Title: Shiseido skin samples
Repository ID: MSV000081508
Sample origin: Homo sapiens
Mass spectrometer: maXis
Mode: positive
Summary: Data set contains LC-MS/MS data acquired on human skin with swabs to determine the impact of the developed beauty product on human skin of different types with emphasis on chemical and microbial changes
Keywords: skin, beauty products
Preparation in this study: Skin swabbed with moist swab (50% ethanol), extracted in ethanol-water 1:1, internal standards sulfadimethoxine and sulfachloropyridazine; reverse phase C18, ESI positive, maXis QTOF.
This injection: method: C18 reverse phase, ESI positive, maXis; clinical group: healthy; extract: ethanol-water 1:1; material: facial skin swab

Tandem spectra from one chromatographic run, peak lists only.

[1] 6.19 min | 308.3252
92.9817 <1>; 171.0371 <4>; 231.0757 <5>; 308.3289 <100>

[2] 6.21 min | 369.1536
105.0678 <20>; 136.9127 <16>; 139.1441 <21>; 154.9352 <100>; 161.0945 <26>; 172.9451 <34>; 173.0686 <21>; 174.9384 <24>; 190.9598 <44>; 191.1479 <29>; 237.2220 <65>; 237.7428 <10>; 246.0680 <25>; 266.9713 <18>; 268.2601 <24>; 272.9048 <27>; 283.2597 <16>; 294.1410 <13>; 333.1433 <24>; 353.2638 <27>; 354.2106 <11>; 367.2403 <17>; 367.2768 <30>

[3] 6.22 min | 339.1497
101.0581 <14>; 170.0654 <3>; 176.8801 <17>; 223.1303 <13>; 227.0797 <16>; 233.2077 <9>; 262.2688 <4>; 264.1824 <10>; 285.0839 <11>; 332.1631 <3>; 337.1350 <5>; 337.1636 <13>; 337.2323 <40>; 339.1544 <100>

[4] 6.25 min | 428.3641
227.1990 <1>; 309.2780 <100>; 310.2818 <23>; 311.2852 <3>

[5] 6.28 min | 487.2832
89.0543 <3>; 91.0750 <2>; 103.0757 <3>; 107.0728 <2>; 111.1149 <3>; 133.0870 <16>; 134.0855 <4>; 142.9834 <3>; 177.1133 <15>; 211.2026 <3>; 217.1913 <3>; 226.9223 <2>; 239.1437 <8>; 239.1731 <3>; 240.1651 <2>; 245.0713 <2>; 257.2545 <6>; 277.2137 <2>; 283.2562 <3>; 301.1483 <2>; 309.1891 <2>; 310.9004 <2>; 319.2863 <2>; 332.0975 <3>; 407.3366 <100>; 407.4048 <4>; 408.3381 <17>; 409.3466 <3>; 410.4959 <2>; 428.8464 <2>; 432.5125 <2>; 450.8040 <3>; 462.1654 <2>; 470.3163 <2>; 485.3215 <2>; 485.3488 <2>

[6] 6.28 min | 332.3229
91.0537 <100>; 133.0842 <25>; 135.0819 <31>; 141.0879 <27>; 171.1153 <21>; 182.9272 <20>; 217.1596 <21>; 240.2670 <61>; 242.9417 <6>; 279.0582 <24>; 287.1851 <17>; 295.1217 <13>; 304.1072 <17>; 304.9545 <19>; 309.7039 <7>; 313.2054 <18>

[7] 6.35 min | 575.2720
122.0640 <21>; 133.0807 <24>; 168.1095 <14>; 177.0883 <13>; 177.1144 <21>; 177.1685 <12>; 200.1351 <16>; 215.0724 <14>; 221.1368 <22>; 233.1887 <13>; 291.1848 <12>; 292.8976 <13>; 305.1002 <12>; 311.2125 <18>; 312.2358 <14>; 331.1743 <12>; 333.9955 <12>; 369.1642 <12>; 411.2479 <14>; 419.1611 <17>; 449.2634 <12>; 451.8487 <17>; 452.4944 <12>; 455.3319 <49>; 455.3704 <11>; 458.9927 <11>; 471.3362 <14>; 495.3194 <30>; 495.3869 <100>; 496.3872 <37>; 505.8142 <13>; 507.4971 <11>; 555.4446 <13>; 559.1246 <16>; 560.2877 <12>; 573.3586 <15>

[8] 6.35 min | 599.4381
126.0963 <1>; 134.0827 <2>; 135.1011 <2>; 169.1826 <1>; 192.0742 <2>; 195.0983 <2>; 219.2138 <2>; 227.1245 <2>; 234.0726 <1>; 242.2175 <1>; 265.1663 <1>; 267.1931 <1>; 309.1718 <1>; 311.2224 <7>; 312.2264 <1>; 318.9152 <2>; 368.8757 <1>; 372.3009 <1>; 379.2272 <1>; 392.3263 <1>; 392.8155 <1>; 414.1796 <1>; 419.3339 <1>; 425.7349 <1>; 516.3745 <2>; 517.3707 <100>; 517.5236 <3>; 518.3762 <30>; 518.4403 <2>; 519.3779 <12>; 520.3864 <3>; 569.2723 <1>; 578.3195 <2>; 578.7519 <1>; 596.8629 <1>; 597.3185 <1>

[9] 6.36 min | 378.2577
121.1001 <3>; 140.0382 <100>; 140.0936 <5>; 141.0399 <11>; 142.0296 <3>; 233.0616 <3>; 245.0686 <4>; 251.1567 <4>; 263.0751 <4>; 301.1441 <3>; 303.1856 <3>; 308.9264 <4>; 331.2133 <2>; 360.9383 <3>; 361.0196 <3>; 363.2961 <3>; 369.2334 <2>; 376.2899 <8>

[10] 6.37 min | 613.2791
89.0559 <30>; 99.0787 <17>; 133.0845 <27>; 178.1127 <18>; 189.0414 <63>; 207.0545 <24>; 225.1537 <25>; 233.0660 <78>; 251.0824 <43>; 251.1951 <21>; 253.1049 <21>; 255.2331 <17>; 259.0879 <22>; 274.1448 <27>; 277.0927 <42>; 281.2399 <22>; 287.1872 <20>; 302.1689 <17>; 303.1291 <19>; 313.2505 <19>; 321.1225 <40>; 357.2245 <25>; 358.7191 <21>; 366.7083 <18>; 367.1671 <19>; 375.2502 <52>; 394.2444 <20>; 401.2556 <40>; 419.2667 <24>; 445.2913 <36>; 480.1257 <19>; 489.3181 <62>; 514.6781 <18>; 533.3369 <100>; 534.3386 <27>; 554.1117 <20>

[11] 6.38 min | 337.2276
169.1584 <78>; 201.0430 <87>; 229.8193 <80>; 239.0432 <79>; 263.1926 <49>; 266.9468 <60>; 303.2413 <24>; 309.1097 <78>; 319.2707 <100>; 320.8758 <45>; 321.0583 <67>; 335.1785 <82>; 335.2443 <57>; 335.2895 <55>

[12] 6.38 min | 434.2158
164.1088 <5>; 164.9840 <4>; 237.9916 <3>; 272.8782 <4>; 288.0387 <6>; 293.1397 <5>; 299.1098 <7>; 313.1735 <6>; 314.2032 <8>; 333.2328 <3>; 336.1605 <3>; 340.2130 <3>; 341.8962 <5>; 345.2489 <3>; 357.9056 <3>; 360.9826 <5>; 376.9156 <5>; 390.8556 <4>; 399.2632 <6>; 400.2390 <5>; 400.2878 <4>; 405.1235 <5>; 415.2575 <5>; 416.2100 <36>; 416.4295 <5>; 417.2176 <12>; 418.2266 <4>; 418.4550 <4>; 419.1976 <3>; 419.2852 <5>; 421.3199 <3>; 431.3364 <5>; 432.0756 <5>; 432.2688 <6>; 432.4505 <3>; 434.2222 <100>
